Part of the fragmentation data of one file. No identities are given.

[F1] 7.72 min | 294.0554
134.0610 55
150.0561 5
198.0231 100
294.0555 36
